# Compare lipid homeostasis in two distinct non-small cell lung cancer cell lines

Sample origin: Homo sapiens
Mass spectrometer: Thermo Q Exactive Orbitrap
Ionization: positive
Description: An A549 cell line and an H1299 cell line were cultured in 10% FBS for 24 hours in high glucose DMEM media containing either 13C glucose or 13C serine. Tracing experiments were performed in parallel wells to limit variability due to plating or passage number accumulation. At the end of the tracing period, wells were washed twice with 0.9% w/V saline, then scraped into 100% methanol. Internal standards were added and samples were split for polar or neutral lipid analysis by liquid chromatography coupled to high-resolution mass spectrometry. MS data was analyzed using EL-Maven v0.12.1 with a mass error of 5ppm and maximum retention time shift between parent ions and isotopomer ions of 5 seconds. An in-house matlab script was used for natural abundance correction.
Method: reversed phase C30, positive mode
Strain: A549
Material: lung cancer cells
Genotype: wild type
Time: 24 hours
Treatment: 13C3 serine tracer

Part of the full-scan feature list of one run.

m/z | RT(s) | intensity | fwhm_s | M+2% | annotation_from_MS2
745.6591 | 857 | 4.3e6 | 2 | - |
338.3414 | 857 | 4.2e6 | 2 | 3 |
683.6110 | 857 | 4.0e6 | 3 | - |
801.7189 | 857 | 3.8e6 | 5 | - |
562.4019 | 857 | 3.7e6 | 3 | 6 |
685.6240 | 857 | 3.6e6 | 3 | 12 |
665.5945 | 857 | 2.9e6 | 3 | - |
726.7094 | 857 | 2.9e6 | 2 | 12 |
744.6624 | 857 | 2.9e6 | 2 | - |
699.6040 | 857 | 2.6e6 | 3 | - |
239.2480 | 857 | 2.3e6 | 2 | - |
895.6482 | 857 | 2.2e6 | 2 | - |
665.6560 | 857 | 1.8e6 | 3 | - |
717.6135 | 857 | 1.8e6 | 3 | - |
759.6720 | 857 | 1.6e6 | 2 | - |
285.0958 | 857 | 1.6e6 | 4 | - |
679.6356 | 857 | 1.3e6 | 2 | - |
657.5931 | 857 | 1.1e6 | 3 | - |
762.6704 | 857 | 1.1e6 | 3 | - |
663.6402 | 857 | 1.1e6 | 2 | - |
754.7389 | 857 | 1.1e6 | 2 | - |
384.3257 | 857 | 9.6e5 | 2 | - |
732.6607 | 861 | 9.2e6 | 4 | 13 |
760.6916 | 861 | 6.6e6 | 4 | 12 |
811.7025 | 861 | 2.8e6 | 4 | 16 |
791.7336 | 861 | 2.4e6 | 4 | - |
739.5736 | 861 | 2.2e6 | 3 | - |
723.6007 | 867 | 6.6e6 | 6 | 10 |
701.6188 | 868 | 1.3e8 | 89 | 14 |
746.6767 | 868 | 1.2e8 | 66 | 13 |
681.6505 | 868 | 1.2e8 | 37 | 11 | C42H85N2O4+
732.6611 | 868 | 1.1e7 | 5 | 13 |
760.6928 | 868 | 8.0e6 | 5 | 12 |
811.7032 | 868 | 5.0e6 | 3 | 17 |
283.0976 | 868 | 4.6e6 | 3 | - |
739.5745 | 868 | 4.4e6 | 3 | 17 |
791.7345 | 868 | 4.0e6 | 3 | 18 |
744.6620 | 868 | 3.4e6 | 36 | - |
745.6604 | 868 | 3.3e6 | 48 | - |
699.6037 | 868 | 3.3e6 | 29 | - |
665.5946 | 868 | 2.8e6 | 30 | - |
726.7089 | 868 | 2.7e6 | 6 | 12 |
801.7193 | 868 | 2.7e6 | 3 | - |
285.0958 | 868 | 2.1e6 | 4 | - |
239.2480 | 868 | 1.8e6 | 3 | - |
895.6479 | 868 | 1.8e6 | 5 | 16 |
781.7496 | 868 | 1.6e6 | 4 | - |
311.1289 | 868 | 1.3e6 | 4 | - |
679.6351 | 868 | 1.2e6 | 30 | - |
759.6721 | 868 | 1.1e6 | 5 | - |
754.7387 | 868 | 1.0e6 | 3 | - |
784.5251 | 876 | 9.8e5 | 23 | 38 |
774.7078 | 879 | 8.3e6 | 45 | 15 |
729.6499 | 879 | 7.9e6 | 35 | 14 |
710.6845 | 879 | 1.5e6 | 32 | - |
702.6447 | 880 | 1.6e6 | 7 | - |
709.6811 | 882 | 2.9e6 | 36 | - | C44H89N2O4+
464.3733 | 886 | 3.9e6 | 87 | 6 |
419.3153 | 886 | 2.1e6 | 89 | 5 | C26H43O4+
443.3881 | 903 | 1.2e6 | 11 | 9 | C30H51O2+
548.5036 | 903 | 9.7e5 | 10 | - |
381.3148 | 905 | 2.9e6 | 10 | 6 | C27H41O+
437.3412 | 920 | 1.7e6 | 11 | 7 | C30H45O2+
784.5250 | 923 | 1.4e6 | 17 | 35 |
472.4360 | 934 | 1.9e6 | 10 | - |
366.3728 | 940 | 1.6e6 | 31 | - | C24H48NO+
448.2902 | 946 | 1.6e6 | 90 | - |
406.2796 | 946 | 2.9e6 | 90 | - | C20H40NO7+
762.6708 | 947 | 1.2e6 | 90 | - |
613.2716 | 947 | 1.1e6 | 9 | - |
702.6493 | 952 | 2.1e7 | 7 | 13 |
688.6349 | 952 | 2.3e6 | 10 | 11 |
717.6687 | 952 | 1.4e6 | 15 | - |
657.5929 | 953 | 2.0e7 | 7 | 11 | C42H77N2O3+
812.5567 | 953 | 6.5e6 | 10 | 38 |
639.5812 | 953 | 1.3e6 | 7 | - |
637.6243 | 956 | 9.1e6 | 5 | 10 | C40H81N2O3+
838.5728 | 956 | 1.3e6 | 13 | - |
815.5577 | 956 | 1.2e6 | 8 | - |
678.5071 | 965 | 1.3e6 | 11 | 10 | PC 28:0, C36H72NO8P [M+H]+
688.6349 | 968 | 4.6e6 | 22 | - |
702.6494 | 970 | 5.6e7 | 21 | 13 |
657.5929 | 970 | 4.8e7 | 21 | 12 |
639.5812 | 970 | 3.4e6 | 19 | - |
679.5754 | 970 | 1.2e6 | 17 | - |
705.6599 | 972 | 1.3e6 | 20 | - |
531.4077 | 972 | 4.6e6 | 8 | 4 |
836.6374 | 972 | 1.5e6 | 28 | - |
637.6242 | 973 | 2.0e7 | 20 | 10 | C40H81N2O3+
576.4656 | 973 | 2.4e6 | 9 | 9 | C32H66NO5S+
777.5832 | 974 | 1.2e6 | 15 | 10 |
776.5798 | 977 | 2.6e6 | 15 | - |
592.4603 | 978 | 1.8e6 | 9 | 7 |
924.2704 | 979 | 9.7e5 | 6 | 72 |
683.6089 | 985 | 1.8e7 | 25 | - |
729.6719 | 985 | 1.0e7 | 21 | - |
728.6665 | 990 | 2.1e7 | 21 | - |
663.6400 | 990 | 6.7e6 | 19 | - |
855.6532 | 990 | 3.4e6 | 8 | 12 |
665.5962 | 990 | 2.5e6 | 65 | - |
